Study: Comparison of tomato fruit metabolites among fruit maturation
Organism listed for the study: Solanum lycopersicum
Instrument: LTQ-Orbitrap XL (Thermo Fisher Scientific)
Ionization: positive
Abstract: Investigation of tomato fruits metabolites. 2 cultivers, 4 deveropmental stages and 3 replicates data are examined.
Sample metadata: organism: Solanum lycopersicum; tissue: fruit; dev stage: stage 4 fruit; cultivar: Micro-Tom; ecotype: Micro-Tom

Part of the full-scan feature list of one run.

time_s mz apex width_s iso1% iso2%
620 181.050 5.4e4 22 - -
620 394.243 5.1e4 12 - -
623 411.162 5.6e4 19 - -
623 443.100 4.8e4 17 - -
625 131.086 1.0e5 13 - -
625 434.238 9.4e4 19 27 -
625 536.197 7.7e4 17 - -
625 794.381 6.8e4 11 43 -
625 217.542 4.6e4 16 - -
625 355.118 3.9e4 8 - -
626 455.027 1.1e5 23 23 14
626 389.181 1.0e5 17 19 -
626 760.303 9.6e4 13 46 -
626 191.107 6.8e4 16 - -
626 425.066 5.9e4 19 - -
626 371.170 4.4e4 13 - -
626 198.775 4.2e4 49 - -
626 355.137 4.0e4 11 - -
626 733.156 3.5e4 14 - -
628 566.281 1.9e5 14 29 -
628 632.176 6.6e4 16 - -
628 355.082 5.3e4 19 - -
628 439.055 5.3e4 24 - -
628 225.149 5.0e4 12 - -
628 238.055 4.3e4 17 - -
628 246.041 4.0e4 12 - -
628 797.195 4.0e4 16 - -
628 355.129 3.5e4 17 - -
628 355.054 3.4e4 8 - -
629 387.201 1.6e5 12 21 -
629 400.160 1.1e5 14 19 -
629 963.376 7.5e4 17 54 24
629 551.123 6.8e4 12 47 -
629 762.109 6.6e4 16 51 -
629 207.138 5.7e4 11 - -
629 563.832 3.6e4 10 - -
629 532.250 3.4e4 12 - -
631 454.019 1.3e5 21 - -
631 377.084 1.3e5 20 21 -
631 753.162 9.6e4 12 - -
631 419.073 8.3e4 19 - -
631 731.179 7.8e4 12 30 -
631 355.085 7.6e4 10 - -
631 559.110 7.5e4 9 48 -
631 355.122 7.4e4 16 - -
631 374.076 6.8e4 16 37 -
631 225.528 6.3e4 12 - -
631 588.077 5.8e4 17 - -
631 382.062 5.8e4 14 38 -
631 163.042 5.5e4 11 - -
631 355.078 5.3e4 17 - -
631 163.036 5.1e4 10 - -
631 393.058 4.0e4 16 - -
631 226.547 3.5e4 16 - -
632 355.092 2.0e5 12 15 -
632 355.111 1.8e5 15 16 -
632 355.115 1.5e5 17 20 -
632 524.234 1.5e5 12 24 -
632 274.201 5.9e4 17 - -
632 355.124 5.4e4 6 - -
632 808.360 5.1e4 10 29 -
632 355.133 4.2e4 7 - -
632 420.173 4.0e4 9 - -
632 355.073 3.7e4 16 - -
632 559.124 3.7e4 20 - -
632 355.069 3.7e4 12 - -
632 420.198 3.6e4 10 - -
634 774.282 1.1e5 9 34 -
637 822.339 9.2e4 9 43 -
637 1014.366 8.7e4 10 50 -
637 218.102 4.7e4 14 - -
637 403.160 4.0e4 17 - -
637 382.207 3.9e4 12 - -
637 373.113 3.8e4 15 - -
638 295.102 1.6e5 24 14 -
638 725.313 8.1e4 9 33 -
638 448.218 7.6e4 12 20 -
638 456.071 3.7e4 10 33 -
640 508.202 1.9e5 12 18 -
640 276.181 1.4e5 28 14 -
640 806.308 1.2e5 11 38 -
640 670.219 9.1e4 11 29 -
640 338.181 6.5e4 9 - -
640 604.245 4.1e4 13 - -
640 321.154 3.6e4 13 - -
641 322.186 7.7e4 13 - -
641 360.129 4.4e4 13 - -
643 177.055 8.8e4 13 - -
643 160.133 6.8e4 13 - -
643 351.201 3.6e4 11 - -
643 368.228 3.5e4 15 - -
644 323.168 3.4e4 13 - -
646 852.313 1.5e5 12 35 -
646 340.160 1.3e5 18 19 -
646 434.202 3.5e4 16 - -
648 295.165 2.7e5 12 20 -
648 522.218 1.5e5 12 25 -
648 241.107 1.1e5 12 - -
648 385.092 6.8e4 9 - -
648 166.086 6.3e4 10 - -
